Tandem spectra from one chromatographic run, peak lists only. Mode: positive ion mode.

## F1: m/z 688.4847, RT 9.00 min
m/z,Intensität
389.253,1.00
117.093,0.91
447.292,0.91
505.336,0.75
679.461,0.61
621.417,0.60
563.377,0.56
175.135,0.52
313.201,0.37
331.210,0.35
233.176,0.33
115.076,0.32
186.125,0.27
157.124,0.25
371.240,0.24
506.339,0.22
622.419,0.21
255.158,0.20
448.295,0.19
157.105,0.18
564.378,0.18
99.083,0.17
680.462,0.17
87.047,0.17
561.357,0.15
503.319,0.15
81.034,0.15
487.324,0.15
390.254,0.12
661.447,0.11
429.281,0.11
273.169,0.11
545.366,0.10
387.241,0.10
685.483,0.09
619.399,0.09

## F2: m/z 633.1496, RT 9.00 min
m/z,Intensität
633.149,1.00
357.070,0.04
283.261,0.02
87.047,0.02
356.072,0.02
358.072,0.01
630.444,0.01
631.451,0.01
629.457,0.01
223.068,0.01
630.913,0.01
287.006,0.01
285.008,0.01
301.058,0.01
631.336,0.01
224.065,0.01
281.052,0.01
631.414,0.01
344.017,0.01
361.029,0.01

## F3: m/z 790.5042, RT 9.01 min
m/z,Intensität
790.506,1.00
337.106,0.05
365.143,0.03
787.542,0.03
660.090,0.02
177.112,0.02
133.086,0.02
449.330,0.02

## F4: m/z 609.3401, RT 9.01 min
m/z,Intensität
609.340,1.00
355.073,0.61
285.011,0.31
267.001,0.19
356.074,0.19
223.065,0.14
359.027,0.14
299.063,0.14
371.103,0.13
607.319,0.12
225.047,0.10
73.048,0.08
281.052,0.07
286.015,0.06
283.263,0.06
357.071,0.06
607.405,0.05
341.019,0.05
607.457,0.05
429.092,0.04
282.052,0.04
606.412,0.04
207.033,0.03
224.065,0.03
300.065,0.03
149.043,0.03
372.111,0.03
297.078,0.03
208.030,0.03
167.055,0.03

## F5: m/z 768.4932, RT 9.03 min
m/z,Intensität
768.492,1.00
337.105,0.03
699.976,0.02
365.139,0.02
765.477,0.02

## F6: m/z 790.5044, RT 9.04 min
m/z,Intensität
790.502,1.00
337.101,0.04
787.555,0.03
477.358,0.03
788.549,0.02
787.485,0.02
477.265,0.02
389.245,0.02
788.507,0.02
788.001,0.02

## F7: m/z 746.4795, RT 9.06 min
m/z,Intensität
746.479,1.00
698.463,0.03
743.484,0.03
698.969,0.02
743.546,0.02
349.204,0.01
551.296,0.01

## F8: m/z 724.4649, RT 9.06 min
m/z,Intensität
724.464,1.00
621.325,0.06
721.472,0.03
284.813,0.03
593.324,0.03
706.142,0.03
706.475,0.03
337.108,0.02
439.351,0.01

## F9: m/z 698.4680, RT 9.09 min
m/z,Intensität
698.467,1.00
438.286,0.03
409.266,0.03
467.306,0.02
380.244,0.02
496.831,0.02
525.352,0.01
389.249,0.01
496.324,0.01
554.369,0.01
695.480,0.01
447.299,0.01
505.336,0.01
612.411,0.01
603.401,0.01
438.783,0.01
679.469,0.01
351.228,0.01
117.092,0.01
583.388,0.01
380.736,0.01
409.776,0.01
545.366,0.01
233.178,0.01
680.471,0.01
525.862,0.01
371.241,0.01
468.316,0.01
291.215,0.01
641.432,0.01
322.212,0.01
379.239,0.01

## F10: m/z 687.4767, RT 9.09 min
m/z,Intensität
684.452,1.00
684.954,0.77
115.076,0.61
685.458,0.44
387.239,0.18
503.320,0.17
329.195,0.16
445.281,0.16
311.184,0.13
117.092,0.13
685.951,0.10
175.134,0.10
447.296,0.09
156.097,0.09
561.363,0.09
621.411,0.08
505.334,0.08
677.439,0.08
661.454,0.08
157.127,0.08
99.082,0.07
679.450,0.07
619.413,0.07
231.157,0.06
87.047,0.06
81.034,0.06
97.070,0.06
331.211,0.06
137.114,0.05
661.962,0.05
601.396,0.05
233.177,0.05
388.243,0.05
678.450,0.05
173.117,0.05
617.393,0.05

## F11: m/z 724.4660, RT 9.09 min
m/z,Intensität
724.463,1.00
621.328,0.05
593.326,0.03
706.484,0.03
722.487,0.03
721.461,0.02
722.450,0.02
622.332,0.02
337.105,0.02
187.099,0.02
117.091,0.02
706.143,0.01
184.888,0.01
257.134,0.01
698.457,0.01
721.379,0.01

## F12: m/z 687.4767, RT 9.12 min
m/z,Intensität
684.451,1.00
684.953,0.74
685.455,0.39
685.953,0.11
115.077,0.10
661.451,0.10
661.950,0.05
445.274,0.03

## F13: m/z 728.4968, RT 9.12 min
m/z,Intensität
728.495,1.00
724.965,0.14
725.473,0.09
725.830,0.05
725.966,0.03
726.492,0.02
725.153,0.02
726.161,0.02
724.470,0.01
706.485,0.01
726.968,0.01
706.814,0.01
702.453,0.01
177.117,0.01
706.137,0.01
724.829,0.01
725.214,0.01

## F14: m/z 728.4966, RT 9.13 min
m/z,Intensität
728.495,1.00
725.474,0.07
724.965,0.07
725.827,0.04
726.164,0.03
725.965,0.02
726.476,0.01
706.150,0.01
337.108,0.01
706.812,0.01
725.157,0.01

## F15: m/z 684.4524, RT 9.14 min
m/z,Intensität
684.453,1.00
681.439,0.15
680.941,0.14
661.445,0.05
681.943,0.04
661.947,0.04
115.079,0.02
662.451,0.01
682.444,0.01
249.005,0.01
175.133,0.01
338.110,0.01
387.239,0.01
99.083,0.01
445.271,0.01
81.033,0.01
117.092,0.01
681.546,0.01
295.008,0.01
680.443,0.01
632.430,0.01
313.015,0.01
311.185,0.01
389.233,0.01
658.417,0.01
233.179,0.01

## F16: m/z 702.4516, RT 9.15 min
m/z,Intensität
702.452,1.00
699.477,0.47
699.974,0.32
117.093,0.17
698.968,0.14
700.480,0.09
365.140,0.07
175.135,0.06
438.290,0.06
577.260,0.05
409.267,0.05
99.083,0.04
447.286,0.04
496.327,0.04
698.464,0.04
525.858,0.04
337.114,0.04
438.789,0.04
380.743,0.04
525.351,0.04
233.177,0.04
389.247,0.03
409.769,0.03
467.311,0.03
496.837,0.03
487.319,0.03
157.123,0.03
87.047,0.03
603.420,0.02
186.121,0.02
448.287,0.02
497.331,0.02
505.337,0.02
137.108,0.02
651.333,0.02
681.478,0.02

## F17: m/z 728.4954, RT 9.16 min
m/z,Intensität
728.496,1.00
725.488,0.02
726.164,0.01
725.831,0.01
724.965,0.01

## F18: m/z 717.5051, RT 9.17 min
m/z,Intensität
447.292,1.00
389.252,0.92
505.334,0.86
117.093,0.84
175.134,0.81
563.376,0.72
621.419,0.51
233.177,0.47
679.458,0.45
331.211,0.34
115.078,0.31
313.199,0.25
157.104,0.25
622.420,0.24
390.254,0.24
186.125,0.22
564.385,0.21
448.299,0.20
503.316,0.19
81.034,0.18
680.460,0.18
506.340,0.18
99.082,0.16
157.123,0.16
371.243,0.15
429.284,0.15
545.365,0.15
677.447,0.14
445.279,0.14
255.156,0.13
387.239,0.13
291.217,0.12
715.526,0.11
715.816,0.11
619.404,0.11
561.362,0.10

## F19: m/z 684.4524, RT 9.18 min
m/z,Intensität
684.451,1.00
680.938,0.13
681.443,0.09
661.451,0.06
661.951,0.04
681.942,0.04
658.421,0.02
680.441,0.02
682.447,0.01
87.047,0.01
662.453,0.01
632.429,0.01
662.941,0.01
115.078,0.01
337.099,0.01
80.951,0.01
682.931,0.01
366.138,0.01
632.913,0.01

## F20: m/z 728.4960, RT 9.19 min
m/z,Intensität
728.496,1.00
725.494,0.01
725.830,0.01
726.160,0.01
726.491,0.01

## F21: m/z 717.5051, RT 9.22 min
m/z,Intensität
447.294,1.00
505.337,0.96
117.093,0.89
389.252,0.84
175.135,0.69
563.375,0.64
679.461,0.60
115.077,0.55
621.418,0.54
331.210,0.40
313.198,0.38
233.175,0.37
371.243,0.27
506.341,0.27
99.083,0.25
448.295,0.25
157.104,0.23
622.417,0.23
503.322,0.22
564.379,0.22
619.405,0.22
680.456,0.21
445.279,0.20
255.160,0.20
186.127,0.18
561.364,0.17
387.234,0.17
390.256,0.17
157.122,0.16
291.215,0.16
429.285,0.16
81.033,0.16
677.445,0.14
329.194,0.13
185.118,0.12
487.317,0.12

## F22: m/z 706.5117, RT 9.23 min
m/z,Intensität
117.093,1.00
108.088,0.73
175.134,0.60
115.077,0.52
365.133,0.38
233.175,0.36
157.124,0.35
99.083,0.30
651.330,0.23
79.068,0.20
87.047,0.18
137.108,0.16
703.452,0.16
166.129,0.14
101.098,0.14
337.106,0.11
661.956,0.11
577.261,0.11
367.267,0.10
366.133,0.10
425.310,0.09
158.127,0.08
97.067,0.08
184.891,0.08
59.055,0.08
291.218,0.08
467.305,0.08
652.330,0.08
702.953,0.08
159.134,0.07
173.120,0.07
349.266,0.06
176.135,0.06
653.356,0.06
661.451,0.06
578.264,0.06

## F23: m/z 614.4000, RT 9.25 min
m/z,Intensität
614.400,1.00
611.339,0.15
611.416,0.05
283.262,0.04

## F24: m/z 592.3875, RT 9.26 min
m/z,Intensität
592.386,1.00
589.409,0.14
590.398,0.10

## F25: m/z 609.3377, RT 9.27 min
m/z,Intensität
609.339,1.00
607.322,0.30
283.265,0.05
607.449,0.02
89.062,0.02
607.267,0.02

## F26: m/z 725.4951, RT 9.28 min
m/z,Intensität
723.392,1.00
725.492,0.82
667.333,0.20
611.263,0.13
337.105,0.12
668.332,0.09
706.487,0.04
338.108,0.03
389.253,0.03

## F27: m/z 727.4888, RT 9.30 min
m/z,Intensität
727.489,1.00
725.828,0.24
725.495,0.22
725.159,0.05
337.105,0.03
724.817,0.02
724.407,0.02
725.409,0.01
706.491,0.01
707.157,0.01

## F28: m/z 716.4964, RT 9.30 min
m/z,Intensität
713.471,1.00
713.975,0.80
714.477,0.44
714.978,0.12
115.077,0.10
690.468,0.06
445.278,0.06
387.238,0.06
503.321,0.04
117.093,0.04
690.976,0.03
561.361,0.03
677.443,0.03
621.418,0.03
467.311,0.03

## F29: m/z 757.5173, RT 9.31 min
m/z,Intensität
757.517,1.00
337.104,0.01
753.984,0.01
755.554,0.01
727.993,0.01
755.496,0.01
727.482,0.01
754.502,0.01
365.142,0.01
129.990,0.01
754.983,0.01

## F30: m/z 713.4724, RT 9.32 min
m/z,Intensität
713.473,1.00
690.469,0.06
690.970,0.04
115.078,0.03
117.093,0.02
387.235,0.02
691.979,0.01
710.459,0.01
691.479,0.01
709.964,0.01
447.298,0.01
679.466,0.01
445.279,0.01
561.363,0.01
389.253,0.01
661.446,0.01
505.344,0.01
554.371,0.01
313.200,0.01
157.122,0.01
195.152,0.01
409.267,0.01
621.427,0.01
175.136,0.01
215.143,0.01
448.288,0.01
311.184,0.01
677.453,0.01
446.285,0.01
711.487,0.01
108.089,0.01

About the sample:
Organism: Homo sapiens
Acquired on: maXis
Study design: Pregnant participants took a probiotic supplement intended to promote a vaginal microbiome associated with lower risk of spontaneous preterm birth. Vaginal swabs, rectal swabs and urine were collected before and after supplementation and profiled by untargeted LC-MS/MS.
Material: rectal swab
Treatment: before probiotic supplement
Method: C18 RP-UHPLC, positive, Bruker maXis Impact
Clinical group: pregnant
Dataset: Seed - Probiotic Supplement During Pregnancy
